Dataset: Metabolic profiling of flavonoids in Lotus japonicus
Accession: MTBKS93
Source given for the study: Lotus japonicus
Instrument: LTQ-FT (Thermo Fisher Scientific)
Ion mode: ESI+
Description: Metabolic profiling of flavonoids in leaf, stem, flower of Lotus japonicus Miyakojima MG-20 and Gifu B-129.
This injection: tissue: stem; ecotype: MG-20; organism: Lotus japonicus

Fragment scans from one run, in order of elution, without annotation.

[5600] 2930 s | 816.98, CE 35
241.95 (103), 343.87 (131), 345.84 (180), 355.05 (107), 437.86 (401), 438.89 (94), 439.86 (999), 440.89 (115), 441.87 (384), 483.10 (290), 531.95 (77), 533.83 (139), 619.00 (93), 771.23 (72)

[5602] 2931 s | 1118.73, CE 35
837.72 (321), 955.91 (309), 976.51 (327), 1040.97 (356), 1072.89 (603), 1073.20 (999), 1073.63 (378), 1074.10 (933), 1075.09 (381), 1076.55 (314), 1099.20 (963), 1099.45 (586), 1100.43 (305), 1101.28 (416)

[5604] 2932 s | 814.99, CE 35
241.83 (96), 242.03 (106), 343.81 (253), 345.90 (198), 355.03 (110), 437.83 (893), 438.95 (110), 439.83 (999), 440.90 (97), 441.83 (254), 483.05 (275), 483.95 (90), 533.78 (144), 534.00 (143)

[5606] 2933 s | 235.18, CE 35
85.91 (999), 86.91 (66)

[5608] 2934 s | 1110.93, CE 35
875.64 (75), 885.45 (79), 996.31 (108), 1051.54 (999), 1052.46 (672), 1053.12 (80), 1053.47 (222), 1053.72 (97), 1065.48 (92), 1091.19 (158), 1091.54 (397), 1092.01 (194), 1092.50 (250), 1093.64 (105)

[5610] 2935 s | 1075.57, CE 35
423.09 (364), 441.10 (320), 581.20 (566), 598.92 (354), 599.10 (454), 599.26 (455), 748.76 (432), 846.53 (303), 928.74 (323), 929.12 (999), 993.10 (283), 1057.17 (430), 1057.36 (357), 1058.10 (314)

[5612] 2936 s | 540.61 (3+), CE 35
491.15 (134), 491.36 (117), 491.66 (108), 497.69 (48), 509.59 (134), 525.29 (42), 525.69 (85), 582.63 (52), 582.95 (37), 679.68 (37), 736.18 (999), 736.80 (769), 737.25 (304), 737.78 (126)

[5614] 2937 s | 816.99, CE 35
241.90 (82), 343.93 (77), 345.88 (138), 437.87 (383), 438.83 (71), 439.83 (999), 440.87 (147), 441.87 (436), 443.90 (76), 483.02 (151), 533.91 (160), 535.73 (75), 535.90 (75), 619.00 (79)

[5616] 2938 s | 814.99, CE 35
241.97 (114), 343.83 (189), 345.83 (131), 346.06 (119), 437.87 (999), 438.81 (132), 439.86 (910), 440.86 (99), 441.91 (215), 455.55 (71), 457.30 (78), 483.09 (150), 531.82 (158), 533.82 (128)

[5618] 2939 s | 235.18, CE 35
85.91 (999), 86.95 (61)

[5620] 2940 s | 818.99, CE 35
241.95 (106), 243.96 (108), 343.78 (134), 345.90 (183), 347.93 (148), 437.82 (178), 437.99 (200), 439.88 (999), 440.86 (243), 441.86 (768), 442.93 (148), 443.96 (178), 533.90 (110), 620.99 (144)

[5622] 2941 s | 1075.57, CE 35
423.06 (321), 423.31 (402), 441.00 (220), 581.20 (434), 598.99 (344), 599.29 (350), 748.67 (252), 748.98 (300), 929.02 (999), 1006.09 (280), 1034.40 (365), 1041.06 (216), 1057.08 (449), 1058.34 (242)

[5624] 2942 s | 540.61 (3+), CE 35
491.19 (168), 491.44 (133), 491.95 (40), 509.52 (104), 509.84 (82), 525.46 (107), 525.72 (61), 582.63 (49), 679.78 (67), 680.30 (54), 736.36 (999), 736.71 (740), 737.23 (383), 737.74 (82)

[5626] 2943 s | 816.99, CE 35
242.03 (129), 343.92 (131), 345.95 (150), 346.16 (111), 437.92 (435), 439.93 (999), 440.85 (177), 441.86 (446), 531.90 (77), 533.96 (94), 535.84 (104), 619.10 (89), 786.02 (231), 798.31 (85)

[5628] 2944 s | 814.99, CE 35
242.00 (91), 244.06 (67), 343.89 (162), 345.83 (153), 437.91 (840), 438.86 (132), 439.77 (999), 440.84 (135), 441.92 (227), 455.70 (57), 457.46 (62), 531.91 (97), 534.00 (172), 786.07 (126)

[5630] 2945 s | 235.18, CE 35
85.95 (999), 86.96 (63)

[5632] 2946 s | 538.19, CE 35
297.04 (443), 314.98 (280), 339.05 (360), 381.12 (248), 466.97 (211), 484.96 (999), 485.88 (230), 486.11 (244), 502.87 (533), 503.90 (141), 518.92 (104), 520.67 (382), 520.94 (322), 521.71 (87)

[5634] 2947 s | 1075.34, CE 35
313.98 (417), 665.23 (437), 695.15 (407), 904.15 (397), 914.85 (514), 928.99 (514), 960.99 (367), 985.79 (606), 1038.98 (646), 1040.07 (625), 1044.37 (505), 1056.24 (469), 1057.11 (999), 1058.18 (646)

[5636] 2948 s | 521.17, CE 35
272.00 (166), 297.01 (424), 311.08 (166), 314.95 (159), 322.92 (193), 323.11 (182), 338.92 (468), 341.00 (233), 381.05 (237), 466.87 (158), 484.85 (999), 502.91 (446), 504.02 (153), 505.44 (140)

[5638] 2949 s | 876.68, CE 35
450.65 (529), 450.93 (999), 452.05 (273), 698.97 (492), 700.95 (285), 797.25 (349), 800.88 (483), 829.07 (297), 833.50 (555), 843.10 (334), 857.62 (390), 858.20 (300), 858.94 (323), 859.23 (310)

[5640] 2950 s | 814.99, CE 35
242.00 (139), 343.93 (153), 345.87 (201), 437.90 (838), 438.90 (170), 439.87 (999), 440.87 (97), 441.86 (212), 457.51 (75), 531.90 (147), 533.85 (107), 783.42 (75), 785.79 (70), 786.09 (121)

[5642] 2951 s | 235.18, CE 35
85.95 (999), 86.93 (67)

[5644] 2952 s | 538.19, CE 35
297.04 (442), 298.01 (76), 315.01 (291), 338.96 (322), 381.04 (241), 381.99 (68), 466.90 (194), 484.92 (999), 485.92 (227), 502.91 (560), 503.74 (93), 503.98 (93), 520.79 (303), 521.87 (70)

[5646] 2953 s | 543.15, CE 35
226.96 (34), 270.92 (48), 294.84 (21), 457.13 (83), 458.09 (29), 481.10 (58), 499.09 (999), 500.01 (221)

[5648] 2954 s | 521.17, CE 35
271.99 (161), 297.00 (409), 315.02 (169), 339.10 (410), 341.06 (77), 357.02 (86), 363.03 (85), 381.10 (262), 419.00 (239), 466.92 (135), 467.09 (142), 484.92 (999), 502.06 (82), 502.90 (433)

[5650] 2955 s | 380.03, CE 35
309.87 (136), 310.90 (418), 311.87 (999), 312.70 (121), 312.90 (129)

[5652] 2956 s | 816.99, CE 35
241.94 (71), 343.80 (135), 345.91 (185), 437.88 (457), 438.81 (85), 439.86 (999), 440.87 (164), 441.90 (439), 443.85 (85), 533.81 (125), 535.91 (69), 786.08 (143), 787.02 (78), 798.14 (69)

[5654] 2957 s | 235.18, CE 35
85.92 (999), 86.95 (60)

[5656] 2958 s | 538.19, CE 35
296.99 (426), 315.01 (295), 339.01 (341), 381.02 (218), 466.71 (188), 466.95 (217), 484.87 (999), 485.65 (86), 485.97 (174), 502.91 (349), 503.87 (147), 520.56 (271), 520.88 (569), 521.60 (115)

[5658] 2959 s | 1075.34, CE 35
833.12 (483), 890.94 (529), 891.24 (454), 917.40 (527), 927.10 (461), 927.31 (422), 1015.04 (476), 1017.40 (999), 1029.22 (440), 1031.30 (671), 1044.47 (483), 1056.97 (637), 1057.19 (629), 1058.09 (542)

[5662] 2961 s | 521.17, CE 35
164.89 (35), 271.93 (104), 297.02 (498), 314.97 (185), 339.08 (335), 363.01 (87), 380.96 (294), 381.20 (265), 419.05 (34), 467.04 (178), 484.91 (999), 502.25 (39), 502.82 (288), 504.00 (47)

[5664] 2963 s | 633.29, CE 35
287.09 (44), 399.01 (21), 460.05 (91), 461.10 (31), 478.08 (53), 479.09 (34), 510.05 (728), 510.97 (170), 511.20 (173), 582.91 (22), 599.16 (28), 600.21 (35), 601.13 (999), 602.13 (394)

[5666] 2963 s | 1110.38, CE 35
337.14 (222), 486.87 (222), 735.00 (280), 767.05 (266), 796.91 (225), 1014.60 (242), 1015.00 (473), 1026.83 (228), 1044.81 (440), 1051.50 (696), 1052.43 (341), 1052.72 (288), 1074.34 (363), 1074.82 (999)

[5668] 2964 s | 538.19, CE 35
297.01 (661), 297.96 (98), 315.01 (304), 339.00 (407), 381.06 (275), 466.93 (260), 467.88 (77), 484.92 (999), 485.96 (292), 502.91 (410), 503.74 (66), 503.97 (80), 520.74 (686), 521.81 (124)

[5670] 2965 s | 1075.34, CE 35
729.12 (549), 730.12 (390), 731.08 (678), 889.07 (470), 891.12 (999), 892.09 (606), 892.36 (358), 893.02 (718), 893.30 (571), 926.99 (461), 1036.79 (363), 1037.11 (455), 1037.84 (385), 1038.02 (347)

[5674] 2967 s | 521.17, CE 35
164.97 (21), 271.99 (51), 272.96 (33), 297.04 (337), 314.99 (222), 339.05 (344), 357.02 (22), 363.03 (85), 381.10 (314), 422.95 (20), 448.97 (24), 466.87 (163), 484.91 (999), 502.87 (221)

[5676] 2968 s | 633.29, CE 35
287.04 (46), 460.09 (106), 461.13 (58), 478.01 (50), 478.93 (21), 479.11 (21), 510.13 (602), 511.13 (199), 601.06 (999), 602.10 (291)

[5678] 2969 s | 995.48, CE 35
330.99 (275), 415.08 (268), 427.01 (172), 445.09 (333), 445.99 (87), 489.00 (183), 507.09 (999), 508.02 (180), 687.22 (83), 838.21 (59), 849.39 (241), 850.08 (77), 850.41 (156), 981.04 (65)

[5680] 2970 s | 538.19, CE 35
297.01 (633), 314.99 (301), 339.05 (404), 380.98 (241), 381.17 (243), 466.96 (253), 468.00 (83), 484.88 (999), 485.91 (263), 502.85 (331), 503.90 (83), 520.10 (83), 520.82 (878), 521.86 (195)

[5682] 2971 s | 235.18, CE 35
85.96 (999), 86.95 (52)

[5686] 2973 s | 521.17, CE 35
272.00 (117), 297.00 (357), 314.96 (195), 338.97 (362), 347.05 (45), 357.04 (84), 363.04 (76), 381.08 (315), 419.09 (54), 466.86 (127), 484.93 (999), 502.00 (50), 502.89 (249), 504.08 (39)

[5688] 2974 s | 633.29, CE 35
287.02 (26), 460.18 (84), 461.19 (36), 477.94 (37), 478.18 (42), 510.12 (447), 511.15 (126), 601.13 (999), 602.14 (318)

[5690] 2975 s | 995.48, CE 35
331.08 (309), 332.02 (63), 415.02 (267), 426.99 (135), 445.05 (373), 489.06 (173), 507.07 (999), 508.08 (210), 687.35 (86), 832.71 (69), 849.37 (276), 850.41 (202), 864.46 (66), 976.71 (71)

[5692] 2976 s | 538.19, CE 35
297.00 (496), 314.96 (248), 338.99 (361), 363.09 (51), 381.03 (202), 466.90 (245), 467.81 (44), 484.95 (999), 485.93 (161), 502.90 (343), 503.94 (48), 519.04 (46), 520.75 (610), 521.69 (96)

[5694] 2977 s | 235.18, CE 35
85.91 (999), 86.92 (56)

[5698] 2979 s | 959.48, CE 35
435.15 (238), 453.18 (999), 471.14 (836), 610.95 (174), 611.28 (132), 629.14 (726), 646.83 (502), 664.86 (144), 826.74 (290), 826.96 (408), 827.18 (378), 910.68 (128), 922.24 (114), 938.48 (204)

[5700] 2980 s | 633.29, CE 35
287.03 (37), 335.05 (50), 460.10 (82), 461.27 (21), 478.10 (47), 510.09 (326), 511.13 (102), 599.19 (25), 600.25 (22), 601.15 (999), 602.16 (325), 614.35 (33), 614.81 (39)

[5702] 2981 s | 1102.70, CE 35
485.19 (125), 486.11 (92), 607.16 (95), 647.19 (142), 665.19 (999), 666.15 (319), 667.05 (84), 892.12 (120), 892.39 (110), 893.33 (113), 1043.35 (277), 1044.35 (214), 1083.44 (224), 1084.45 (111)

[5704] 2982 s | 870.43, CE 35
421.21 (440), 439.16 (628), 475.03 (361), 475.31 (406), 493.24 (505), 637.23 (326), 655.12 (999), 729.53 (362), 829.39 (407), 845.38 (707), 850.95 (336), 852.33 (856), 852.85 (707), 853.32 (451)

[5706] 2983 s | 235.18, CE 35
85.96 (999), 86.96 (45)

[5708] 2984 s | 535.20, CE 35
314.89 (305), 315.09 (345), 319.04 (191), 336.92 (322), 363.07 (292), 392.99 (134), 469.05 (595), 481.13 (149), 487.09 (430), 499.04 (999), 504.92 (606), 506.01 (169), 516.96 (808), 518.04 (155)

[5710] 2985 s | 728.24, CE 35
287.04 (340), 310.98 (452), 328.93 (387), 352.95 (506), 394.97 (435), 395.20 (433), 468.95 (389), 499.01 (999), 499.91 (385), 504.79 (350), 516.73 (628), 517.00 (493), 534.54 (480), 534.90 (381)

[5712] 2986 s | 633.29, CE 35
287.07 (20), 460.05 (40), 478.08 (25), 510.05 (253), 511.05 (98), 599.05 (21), 600.19 (27), 601.09 (999), 602.07 (306)

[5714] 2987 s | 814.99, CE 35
242.03 (93), 343.79 (170), 345.86 (206), 437.91 (999), 438.82 (147), 439.82 (981), 440.86 (98), 441.85 (207), 531.89 (136), 533.86 (125), 618.93 (106), 772.91 (95), 790.36 (101), 794.68 (230)

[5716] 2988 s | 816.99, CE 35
241.98 (79), 343.87 (120), 345.82 (134), 437.93 (468), 438.87 (107), 439.87 (999), 440.84 (170), 441.88 (306), 457.41 (89), 531.95 (79), 533.81 (113), 535.83 (88), 619.13 (115), 773.29 (85)

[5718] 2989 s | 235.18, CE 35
85.92 (999), 86.91 (54)

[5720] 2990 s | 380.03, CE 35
309.87 (115), 310.87 (376), 311.88 (999), 312.87 (152)

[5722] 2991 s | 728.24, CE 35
311.00 (623), 328.79 (215), 329.08 (232), 353.01 (534), 395.04 (515), 468.90 (214), 480.93 (250), 487.06 (220), 498.98 (999), 504.69 (289), 516.80 (396), 534.73 (324), 638.92 (226), 656.98 (230)

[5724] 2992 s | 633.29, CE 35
510.09 (91), 511.14 (26), 599.21 (29), 601.05 (999), 602.10 (348)

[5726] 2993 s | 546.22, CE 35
176.98 (155), 335.06 (516), 336.08 (58), 352.92 (999), 353.87 (78), 354.07 (77), 510.61 (121), 510.86 (134), 519.00 (66), 526.77 (48), 527.27 (69), 527.73 (85), 527.91 (69), 528.67 (797)
